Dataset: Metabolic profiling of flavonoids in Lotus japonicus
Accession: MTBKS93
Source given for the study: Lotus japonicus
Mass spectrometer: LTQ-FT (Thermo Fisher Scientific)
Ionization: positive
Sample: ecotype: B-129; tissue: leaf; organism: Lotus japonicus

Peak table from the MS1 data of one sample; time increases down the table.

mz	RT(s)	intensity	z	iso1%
883.2642	2371	8.9e3	-	-
878.3094	2371	8.6e3	-	-
561.8667	2371	7.7e3	-	-
374.5505	2371	6.3e3	-	-
1123.8213	2371	4.7e3	-	-
893.5705	2375	1.9e4	-	-
949.3553	2375	1.8e4	-	-
949.2315	2375	1.1e4	-	-
711.2718	2379	2.8e4	-	-
374.8997	2379	1.5e4	3	36
280.9223	2379	9.4e3	-	-
367.2294	2379	8.1e3	-	-
229.1409	2382	6.4e3	-	-
893.3928	2386	1.0e4	-	-
949.5435	2390	1.7e4	-	-
405.4602	2390	1.2e4	-	-
250.2094	2390	9.4e3	-	-
272.1911	2390	8.0e3	-	-
271.1837	2390	3.6e3	-	-
379.0315	2390	3.5e3	-	-
376.0337	2393	2.5e4	-	-
893.6279	2393	1.7e4	-	-
1012.3781	2393	1.2e4	-	-
589.1924	2393	7.7e3	-	-
367.5739	2393	4.8e3	-	-
405.7099	2397	6.4e3	-	-
997.2783	2397	6.1e3	-	-
534.2387	2401	1.4e4	-	-
272.1912	2401	1.1e4	-	-
1105.7078	2401	8.9e3	-	-
367.5639	2401	6.0e3	-	-
559.8704	2401	5.1e3	-	-
393.1159	2405	1.8e4	-	-
848.2733	2405	1.6e4	-	-
374.8997	2405	1.3e4	-	-
563.3361	2405	6.8e3	-	-
498.6576	2405	4.7e3	-	-
761.2276	2408	1.7e4	-	-
1019.2966	2408	1.4e4	-	-
424.1515	2408	9.8e3	-	-
811.3957	2408	9.1e3	-	-
267.1246	2408	6.5e3	-	-
969.1614	2412	1.2e4	-	-
764.3144	2412	9.9e3	-	-
853.2287	2412	8.1e3	-	-
659.0929	2416	1.6e4	-	-
266.2298	2416	1.3e4	-	-
577.2052	2416	6.8e3	-	-
1101.6254	2416	6.0e3	-	-
756.3655	2419	9.6e3	-	-
375.2258	2419	6.1e3	-	-
609.1927	2419	5.5e3	-	-
1101.7589	2419	4.8e3	-	-
628.2245	2423	2.9e4	-	-
729.2764	2423	1.4e4	-	-
224.7391	2427	3.5e3	-	-
1023.3354	2431	2.6e4	1	49
209.0588	2431	1.4e4	-	-
267.2358	2431	8.0e3	-	-
378.0304	2435	2.4e4	-	-
250.0854	2435	1.1e4	-	-
374.5492	2435	4.4e3	-	-
224.1857	2439	9.8e3	-	-
1121.7345	2442	1.2e4	-	-
1120.6878	2442	7.6e3	-	-
375.2322	2442	6.9e3	-	-
375.2313	2442	5.7e3	-	-
367.5694	2442	5.2e3	-	-
260.1128	2442	4.3e3	-	-
665.2825	2446	2.7e4	-	-
405.2083	2446	2.2e4	-	-
294.2639	2446	2.1e4	-	-
1126.6461	2446	1.4e4	-	-
813.2219	2446	1.2e4	-	-
250.2093	2446	1.0e4	-	-
1123.5183	2446	3.8e3	-	-
405.2116	2450	1.1e4	-	-
367.2295	2450	8.3e3	-	-
551.3359	2450	6.4e3	-	-
561.8653	2450	3.8e3	-	-
1124.6120	2454	1.8e4	1	39
374.8997	2454	1.5e4	-	-
224.1854	2454	1.2e4	-	-
207.1591	2454	1.1e4	-	-
715.3397	2454	9.9e3	-	-
281.1726	2454	7.0e3	-	-
1123.8134	2454	4.1e3	-	-
1140.6565	2458	2.4e4	-	-
690.8672	2458	1.7e4	-	-
486.2547	2458	1.7e4	-	-
1289.6169	2458	1.6e4	-	-
559.8645	2458	1.2e4	-	-
609.2560	2458	5.4e3	-	-
540.9473	2465	1.8e4	-	-
270.1407	2465	5.5e3	-	-
270.1371	2465	5.2e3	-	-
817.4251	2469	3.0e4	-	-
405.4592	2469	1.6e4	-	-
203.0952	2469	7.8e3	-	-
1087.6817	2469	7.3e3	-	-
551.8454	2469	7.0e3	-	-
305.1431	2473	9.5e3	-	-
267.2358	2473	9.3e3	-	-
281.1728	2473	6.1e3	-	-
552.3549	2476	8.4e3	-	-
559.3682	2476	8.2e3	2	68
275.4242	2476	5.3e3	-	-
1146.7070	2476	4.5e3	-	-
536.2246	2480	1.6e4	-	-
476.2495	2480	1.3e4	-	-
519.1972	2480	1.1e4	-	-
697.3070	2480	7.2e3	-	-
405.7094	2480	6.5e3	-	-
811.8969	2480	5.3e3	-	-
1127.4825	2484	9.5e3	-	-
229.1407	2484	8.1e3	-	-
268.1177	2484	7.4e3	-	-
541.1797	2484	7.4e3	-	-
609.2587	2484	7.1e3	-	-
821.9082	2488	1.2e4	-	-
272.1913	2488	1.0e4	-	-
1148.7645	2488	7.0e3	-	-
814.9890	2488	6.4e3	-	-
1102.6301	2488	4.1e3	-	-
378.0307	2492	2.6e4	-	-
294.2639	2492	2.3e4	-	-
280.9219	2492	1.1e4	-	-
270.1398	2492	4.9e3	-	-
377.0362	2492	4.2e3	-	-
611.2730	2492	3.0e3	-	-
848.2986	2495	2.6e4	1	41
853.2538	2495	1.3e4	-	-
816.9853	2495	9.3e3	-	-
579.1718	2495	7.1e3	-	-
1123.5531	2499	6.4e3	-	-
1139.6062	2499	4.9e3	-	-
1139.6533	2506	2.8e4	-	-
559.3626	2506	1.7e4	1	23
815.2772	2506	1.3e4	-	-
1126.6460	2506	1.3e4	-	-
235.1787	2506	1.2e4	-	-
1105.7100	2506	7.8e3	-	-
224.7348	2506	7.1e3	-	-
559.8550	2506	6.6e3	-	-
382.0295	2506	5.6e3	-	-
367.5643	2506	5.3e3	-	-
810.8766	2506	3.5e3	2	115
841.2769	2510	2.2e4	-	-
376.0322	2510	2.1e4	-	-
294.2640	2510	2.0e4	-	-
818.9820	2510	4.6e3	-	-
850.3140	2514	8.3e3	-	-
280.9165	2518	7.8e3	-	-
305.1411	2518	7.6e3	-	-
372.9055	2521	5.6e3	-	-
249.2007	2521	2.9e3	-	-
810.3728	2521	2.7e3	-	-
821.4069	2525	1.5e4	-	-
405.4591	2525	1.5e4	-	-
224.1857	2525	1.3e4	-	-
1123.8009	2525	5.8e3	-	-
1120.6870	2525	5.7e3	-	-
563.3514	2525	4.6e3	-	-
1101.7996	2525	4.4e3	-	-
224.7389	2525	3.7e3	-	-
372.9150	2525	2.9e3	-	-
1007.3576	2529	1.0e4	-	-
1047.3478	2529	6.8e3	-	-
203.0953	2529	6.3e3	-	-
367.2378	2529	6.0e3	-	-
1042.3934	2533	1.2e4	-	-
374.5492	2533	3.5e3	-	-
619.2217	2537	1.4e4	-	-
818.4138	2537	1.1e4	-	-
611.2750	2537	3.6e3	-	-
562.3660	2537	3.4e3	-	-
224.7342	2540	5.0e3	-	-
560.7882	2544	1.6e4	2	61
305.1445	2544	8.3e3	-	-
560.7794	2544	5.0e3	-	-
609.3079	2544	4.4e3	-	-
1121.5334	2548	2.2e4	1	63
975.5171	2548	2.2e4	1	38
959.4899	2548	6.5e3	-	-
367.5728	2548	4.7e3	-	-
270.3070	2548	4.1e3	-	-
1124.5528	2548	3.8e3	-	-
731.8760	2556	2.7e4	2	69
379.0388	2556	2.6e4	-	-
224.1857	2556	1.8e4	-	-
236.1838	2556	7.8e3	-	-
376.0334	2560	2.6e4	1	18
405.4591	2560	1.5e4	-	-
249.2038	2560	1.5e4	-	-
207.1592	2560	1.1e4	-	-
270.1402	2560	6.5e3	-	-
1253.5636	2563	1.3e4	-	-
252.2169	2563	6.3e3	-	-
1124.8046	2563	5.7e3	-	-
1102.6288	2563	5.5e3	-	-
494.2602	2567	2.4e4	-	-
1275.6010	2567	2.2e4	-	-
294.2639	2567	1.9e4	-	-
1267.5974	2567	1.2e4	1	83
499.2155	2567	1.2e4	-	-
250.2094	2567	9.1e3	-	-
367.5644	2567	5.9e3	-	-
272.1911	2571	9.7e3	-	-
1124.7833	2571	7.2e3	-	-
270.1371	2571	4.1e3	-	-
1237.6238	2575	2.1e4	1	93
229.1411	2575	1.2e4	-	-
1139.6082	2575	3.9e3	-	-
818.4131	2578	1.2e4	-	-
382.0292	2578	7.5e3	-	-
280.9238	2578	5.9e3	-	-
203.0945	2578	5.3e3	-	-
304.6408	2582	2.4e4	2	43
648.2143	2586	1.2e4	-	-
510.2550	2586	5.9e3	-	-
967.3136	2589	2.0e4	1	36
433.1129	2589	1.0e4	-	-
483.6674	2589	8.8e3	2	78
309.9976	2589	6.8e3	-	-
405.7105	2589	6.8e3	-	-
1137.6980	2589	6.1e3	-	-
810.3760	2589	5.0e3	-	-
378.0454	2589	4.4e3	-	-
1146.7551	2593	2.3e4	-	-
483.6735	2593	1.1e4	2	64
1119.6848	2597	1.2e4	-	-
272.1913	2597	1.1e4	-	-
380.0274	2597	1.0e4	-	-
559.3694	2597	6.7e3	-	-
294.2639	2601	2.0e4	-	-
391.2846	2601	9.9e3	-	-
822.4089	2601	5.2e3	-	-
374.8969	2604	1.7e4	-	-
832.0525	2604	1.1e4	-	-
563.3374	2604	4.2e3	-	-
959.5222	2608	2.8e4	-	-
1113.5467	2608	2.4e4	-	-
1305.4730	2608	1.5e4	-	-
224.1856	2612	1.3e4	-	-
818.9154	2612	1.3e4	-	-
559.3545	2612	8.3e3	-	-
1123.5368	2616	8.2e3	-	-
236.1838	2616	7.7e3	-	-
375.2262	2616	7.5e3	-	-
304.6465	2616	3.7e3	-	-
983.3774	2620	2.8e4	-	-
241.1301	2620	2.7e4	-	-
1042.5281	2620	2.2e4	2	79
1423.6391	2620	2.2e4	1	69
243.6077	2620	2.1e4	-	-
509.1974	2620	1.7e4	-	-
223.6110	2620	1.4e4	-	-
465.2262	2620	1.1e4	-	-
224.7349	2620	6.7e3	-	-
1074.5102	2623	2.8e4	-	-
973.4238	2623	2.5e4	-	-
489.1920	2623	1.3e4	-	-
381.0358	2623	1.2e4	-	-
223.6120	2623	9.6e3	-	-
367.2342	2623	9.0e3	-	-
232.6173	2623	5.5e3	-	-
1135.5551	2626	1.9e4	-	-
562.8361	2626	1.6e4	-	-
483.2554	2626	1.2e4	-	-
1123.7810	2626	9.4e3	-	-
1104.6656	2626	5.4e3	-	-
1120.6890	2626	4.7e3	-	-
540.6127	2629	2.4e4	-	-
541.2813	2629	9.2e3	-	-
503.2467	2629	5.5e3	-	-
224.9353	2629	4.5e3	-	-
378.0303	2632	2.3e4	-	-
241.1307	2632	1.2e4	-	-
445.2436	2632	6.2e3	-	-
207.1591	2638	9.1e3	-	-
367.2301	2638	8.1e3	-	-
1124.8197	2638	4.6e3	-	-
376.0323	2642	2.5e4	-	-
1123.8000	2646	5.7e3	-	-
1102.6293	2646	4.4e3	-	-
612.8058	2646	4.0e3	-	-
378.0305	2650	2.7e4	-	-
481.2048	2650	2.4e4	-	-
272.1913	2650	1.1e4	-	-
294.2639	2653	1.4e4	-	-
822.4087	2653	6.2e3	-	-
405.2082	2657	2.0e4	-	-
1130.4048	2657	1.4e4	-	-
811.3962	2657	1.2e4	-	-
552.3547	2657	1.1e4	-	-
224.1856	2657	1.0e4	-	-
281.1739	2657	5.6e3	-	-
579.1720	2657	5.1e3	-	-
1148.7614	2657	4.8e3	-	-
559.8706	2657	4.8e3	-	-
1101.7576	2657	4.8e3	-	-
560.2343	2664	2.4e4	-	-
1124.5354	2664	5.1e3	-	-
270.1409	2664	4.7e3	-	-
433.1132	2668	2.5e4	-	-
1093.3562	2668	2.2e4	1	41
897.2824	2668	2.0e4	-	-
1045.3362	2668	1.2e4	-	-
1128.3510	2668	8.7e3	-	-
551.8453	2668	6.8e3	-	-
564.1974	2668	6.8e3	-	-
367.5726	2668	5.6e3	-	-
1124.7859	2668	5.3e3	-	-
224.7390	2668	3.8e3	-	-
1123.7421	2672	1.8e4	-	-
405.4590	2672	1.8e4	-	-
1126.6459	2672	1.5e4	-	-
223.0731	2672	1.2e4	-	-
281.1705	2672	9.6e3	-	-
382.0293	2672	9.4e3	-	-
1075.3056	2672	7.5e3	-	-
375.2314	2672	6.5e3	-	-
563.3353	2672	6.4e3	-	-
1111.6731	2672	6.1e3	-	-
630.7940	2676	2.8e4	-	-
509.0614	2676	2.7e4	-	-
280.9196	2676	1.6e4	-	-
630.7839	2676	1.1e4	2	114
203.0954	2676	7.5e3	-	-
1124.7997	2676	5.5e3	-	-
374.5654	2680	2.9e4	-	-
507.0638	2680	2.3e4	-	-
225.0715	2680	2.2e4	-	-
831.3489	2680	1.9e4	-	-
777.4431	2680	1.3e4	-	-
224.7348	2680	5.7e3	-	-
367.5694	2680	4.5e3	-	-
326.0228	2684	1.3e4	-	-
374.5494	2684	4.6e3	3	85
374.5618	2687	2.9e4	3	63
810.8953	2687	2.6e4	-	-
294.2640	2687	2.0e4	-	-
1124.7439	2687	1.4e4	-	-
378.0452	2687	5.3e3	-	-
1102.6257	2687	3.4e3	-	-
376.0328	2691	2.9e4	-	-
272.1914	2691	1.3e4	-	-
380.0276	2691	9.4e3	-	-
236.1838	2691	8.9e3	-	-
367.5640	2691	5.4e3	-	-
487.2151	2695	3.0e4	-	-
280.9219	2695	1.2e4	-	-
229.1411	2695	9.7e3	-	-
280.9239	2695	6.1e3	-	-
561.8656	2695	6.0e3	-	-
405.4587	2698	1.7e4	-	-
559.3690	2698	8.2e3	-	-
1123.7860	2698	7.6e3	-	-
726.2984	2702	1.4e4	-	-
1123.8164	2702	4.1e3	-	-
305.1425	2710	1.1e4	-	-
559.3533	2710	8.2e3	-	-
207.1589	2710	7.9e3	-	-
609.2584	2710	7.7e3	-	-
367.5665	2710	3.5e3	-	-
224.1856	2714	1.1e4	-	-
811.3153	2714	4.5e3	-	-
203.0960	2714	4.3e3	-	-
374.8933	2718	2.0e4	-	-
266.2301	2718	1.3e4	-	-
945.5069	2718	1.3e4	-	-
250.2094	2718	1.0e4	-	-
1075.3455	2718	1.0e4	-	-
405.7052	2718	4.1e3	-	-
377.0417	2721	3.1e4	-	-
272.1911	2721	1.3e4	-	-
203.0945	2721	5.8e3	-	-
559.8713	2721	5.2e3	-	-
275.4225	2721	4.5e3	-	-
374.8968	2725	1.7e4	-	-
267.2359	2725	1.4e4	-	-
1125.6117	2725	1.0e4	-	-
376.0324	2729	2.5e4	-	-
281.1674	2729	6.5e3	-	-
367.5685	2729	5.4e3	-	-
372.9086	2729	4.5e3	-	-
1128.3936	2733	1.7e4	1	49
1133.3466	2733	8.1e3	-	-
405.2082	2736	2.0e4	-	-
786.4122	2736	1.2e4	-	-
578.3122	2736	8.4e3	-	-
559.8563	2736	5.5e3	-	-
1141.6603	2736	5.0e3	-	-
848.3922	2740	2.5e4	1	36
229.1410	2740	8.6e3	-	-
496.2394	2744	1.8e4	-	-
685.4014	2744	1.3e4	-	-
671.4352	2744	1.2e4	-	-
207.1590	2744	7.2e3	-	-
377.0417	2747	2.4e4	-	-
